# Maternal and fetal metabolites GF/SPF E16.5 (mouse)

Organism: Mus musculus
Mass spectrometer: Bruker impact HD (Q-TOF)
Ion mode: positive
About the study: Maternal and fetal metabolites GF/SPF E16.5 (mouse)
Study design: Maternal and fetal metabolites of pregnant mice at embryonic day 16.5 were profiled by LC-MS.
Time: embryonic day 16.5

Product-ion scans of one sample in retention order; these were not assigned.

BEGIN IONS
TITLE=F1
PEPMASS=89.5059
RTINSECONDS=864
87.0036 999
77.9974 483
86.0044 312
82.9962 93
END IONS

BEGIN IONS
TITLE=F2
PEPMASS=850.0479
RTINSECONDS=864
807.9935 999
850.0463 630
809.0001 281
543.9586 121
175.9884 78
423.9657 61
501.1092 60
675.9876 58
230.9263 49
430.8649 49
563.9695 47
764.4240 47
808.9454 47
709.6937 45
810.0065 45
411.9433 44
807.8050 44
388.9756 42
793.9885 42
714.4956 40
245.9333 37
299.9269 37
324.9179 37
542.2850 37
690.6512 37
807.8896 37
628.0381 34
721.3535 34
END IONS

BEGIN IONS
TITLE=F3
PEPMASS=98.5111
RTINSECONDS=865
87.0052 999
96.0108 445
78.0000 405
86.0031 290
90.0054 196
84.9967 189
END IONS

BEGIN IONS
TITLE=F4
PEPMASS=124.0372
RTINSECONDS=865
124.0385 999
113.9623 363
106.0003 95
114.9682 78
80.0471 63
115.9390 55
END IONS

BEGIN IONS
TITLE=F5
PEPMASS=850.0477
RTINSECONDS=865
808.0054 999
850.0412 363
808.9962 151
675.9821 124
245.9359 65
680.8893 62
810.0060 56
571.2130 53
633.6918 53
693.9821 51
765.6736 48
809.0526 48
807.8286 46
722.6855 45
412.9184 43
513.2379 43
810.0516 43
836.0029 41
184.9746 40
309.7721 38
774.0906 38
299.9253 37
807.8007 37
808.9143 37
228.9265 35
232.8763 35
598.0775 35
807.8998 35
END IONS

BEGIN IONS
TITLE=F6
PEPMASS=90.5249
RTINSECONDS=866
87.0039 999
77.9983 341
88.0032 150
83.9971 63
79.0123 60
82.9959 53
88.0214 40
END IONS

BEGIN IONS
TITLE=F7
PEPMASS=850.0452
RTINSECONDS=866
807.9979 999
850.0508 208
809.0089 202
675.9771 193
492.1282 63
543.9261 63
146.1589 61
340.9181 61
764.4068 61
665.0961 59
192.9429 54
410.8896 54
644.9440 54
770.7357 54
676.9720 52
808.8077 50
655.4093 48
245.9310 46
319.9345 46
440.7909 46
575.7249 46
531.8724 44
330.9675 43
461.3054 41
299.9237 39
507.7535 39
216.9528 37
228.9115 37
END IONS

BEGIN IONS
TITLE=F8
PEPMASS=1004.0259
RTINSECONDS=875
943.9876 999
944.9846 293
922.0244 147
84.0790 139
808.3107 88
838.5457 68
749.1288 66
944.1683 61
350.7881 59
84.9111 56
690.4702 56
717.6042 56
682.7328 51
800.0184 51
897.7593 51
913.0239 51
485.3412 49
359.8715 44
802.5189 44
822.6340 44
882.6810 44
820.7715 42
943.7686 42
945.9816 42
705.5627 39
757.5292 39
788.1354 39
943.8129 37
END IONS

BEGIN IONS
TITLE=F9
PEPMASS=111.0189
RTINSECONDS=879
77.9971 999
96.0089 645
88.0016 577
89.0018 410
99.0108 360
87.0042 335
98.9945 230
106.0115 186
102.9499 161
99.9455 118
END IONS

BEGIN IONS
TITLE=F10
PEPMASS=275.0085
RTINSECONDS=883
191.9698 999
142.9513 222
173.9596 211
214.9877 208
209.9808 178
215.9801 172
233.9816 167
132.9538 145
150.9692 142
208.9889 126
173.9839 123
191.9422 118
156.9568 112
204.9792 99
181.9319 90
254.0000 90
194.9900 88
246.9807 88
141.9185 77
175.9666 77
137.9634 74
154.9805 71
231.0903 71
131.9476 68
209.9595 68
213.9173 68
250.8865 68
158.9342 66
END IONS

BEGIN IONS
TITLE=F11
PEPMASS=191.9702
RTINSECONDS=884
173.9585 999
191.9713 633
132.9560 410
174.9676 190
172.9827 183
164.0217 173
131.0009 170
132.0012 163
147.9468 143
135.0021 107
88.0133 103
138.9545 103
151.9289 103
142.9507 100
167.9662 100
98.9765 97
168.9412 90
146.0169 83
164.9871 83
140.0012 80
144.9538 80
151.9785 80
127.0232 77
133.9558 77
175.0715 77
177.9136 73
100.9632 70
136.0724 70
END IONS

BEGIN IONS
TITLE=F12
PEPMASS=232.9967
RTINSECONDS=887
191.9706 999
132.9558 532
173.9599 518
149.9579 339
140.9584 266
209.9802 238
172.9585 211
150.9575 188
159.9568 170
155.9704 151
120.9633 137
204.9835 133
214.9825 133
221.9596 133
209.8775 128
192.9603 124
170.9579 119
113.9624 110
114.9465 110
189.9773 110
172.9876 105
197.0428 105
111.9830 101
121.0822 101
156.9978 101
98.9735 96
133.9664 96
133.9332 92
END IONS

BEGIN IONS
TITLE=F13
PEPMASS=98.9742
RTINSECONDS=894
98.9745 999
87.0011 58
END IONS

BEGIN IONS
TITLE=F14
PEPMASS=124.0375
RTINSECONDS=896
124.0380 999
80.0498 71
115.9500 71
113.9656 64
78.0324 61
111.0030 59
84.9580 54
106.0270 47
END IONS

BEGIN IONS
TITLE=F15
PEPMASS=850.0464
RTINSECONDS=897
807.9982 999
850.0449 465
675.9757 212
809.0060 210
564.9652 156
543.9524 137
655.9842 95
693.9850 83
161.0294 68
810.0057 62
563.9591 56
750.0023 52
675.9266 51
729.2838 51
459.8654 48
722.8415 48
337.9467 45
595.7063 45
524.9421 41
811.0500 41
125.0299 40
319.9263 40
584.8596 38
542.6740 37
635.9691 37
696.6906 37
227.9284 35
309.9727 35
END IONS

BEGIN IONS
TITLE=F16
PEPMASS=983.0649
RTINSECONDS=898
922.0137 999
789.9822 169
565.9550 114
923.0112 107
921.9348 97
545.9483 63
453.9613 52
678.0061 47
808.0067 46
921.8589 41
790.9773 40
677.9686 39
185.9447 38
875.8358 36
744.8445 35
526.5109 34
292.9893 32
900.5715 32
923.9907 32
943.9830 31
341.9250 30
677.9326 30
923.2823 30
526.9932 28
585.9662 28
678.7471 28
321.9232 27
926.7649 27
END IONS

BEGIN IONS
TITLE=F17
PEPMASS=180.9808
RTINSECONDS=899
98.9726 999
113.9632 503
141.9555 475
140.0032 431
158.9732 415
159.9703 270
97.9681 262
118.9400 201
95.9733 189
115.9778 177
168.9695 173
159.0133 141
179.1284 133
97.0658 129
100.9731 129
107.0825 129
125.9661 125
94.0749 121
165.0301 117
100.9923 109
96.9709 105
152.9368 105
140.9652 97
108.9488 93
131.9641 85
178.9652 77
115.0549 72
126.9427 72
END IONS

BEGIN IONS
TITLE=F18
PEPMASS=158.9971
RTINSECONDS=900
98.9749 999
116.9830 339
133.9587 122
132.9565 99
142.9513 88
143.9549 69
134.9567 68
117.9890 61
153.0067 57
111.9837 48
150.9669 48
128.9370 44
82.0064 43
78.9500 42
151.9715 42
86.0064 41
156.9714 41
113.9612 39
128.9598 39
107.0141 37
83.0048 36
99.0418 34
119.0660 34
139.9985 33
144.9594 33
126.0179 31
106.9901 30
141.9583 30
END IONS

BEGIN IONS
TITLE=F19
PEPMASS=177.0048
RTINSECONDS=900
98.9743 999
92.9002 251
132.9596 234
159.9675 210
156.9767 185
150.9636 178
122.0705 171
133.9577 171
116.9870 168
115.9611 150
143.9524 147
149.9704 143
157.9716 133
82.9800 122
134.0158 122
134.9964 105
128.0217 101
116.9299 98
102.9637 91
110.9757 91
174.9849 84
113.9615 80
131.0014 80
100.9920 77
131.9717 77
152.9671 77
116.9468 73
123.9531 66
END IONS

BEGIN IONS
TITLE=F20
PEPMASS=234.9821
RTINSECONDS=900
191.9708 999
132.9572 724
173.9602 646
98.9730 434
90.9452 254
208.0110 222
192.9593 198
192.9763 198
209.9866 198
100.9454 187
174.9702 187
116.9911 155
149.9746 155
212.0008 138
142.9381 134
142.9587 131
152.9641 127
190.9227 127
98.9335 117
158.9332 117
74.9371 113
155.9707 113
84.9383 106
219.0324 106
189.9873 102
213.9382 102
108.9528 99
107.0878 95
END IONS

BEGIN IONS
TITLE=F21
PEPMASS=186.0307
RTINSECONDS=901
98.9746 999
163.0188 634
145.0100 397
102.9996 279
116.9845 237
146.0148 237
164.0220 199
118.9899 163
102.9679 150
134.9962 147
145.9690 147
162.9886 122
141.0086 115
143.0201 115
87.9141 109
117.9882 109
139.0173 106
97.9688 102
128.9852 102
99.0713 99
143.9934 99
163.9606 99
80.9456 96
181.0289 96
84.9425 93
142.9927 90
139.9856 83
142.9586 83
END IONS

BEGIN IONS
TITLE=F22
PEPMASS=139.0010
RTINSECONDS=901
98.9747 999
116.9862 282
134.9965 198
139.0043 91
78.9839 61
113.9635 56
137.0578 54
114.9407 49
129.9769 49
81.9503 47
95.9716 42
81.0438 34
115.0496 29
END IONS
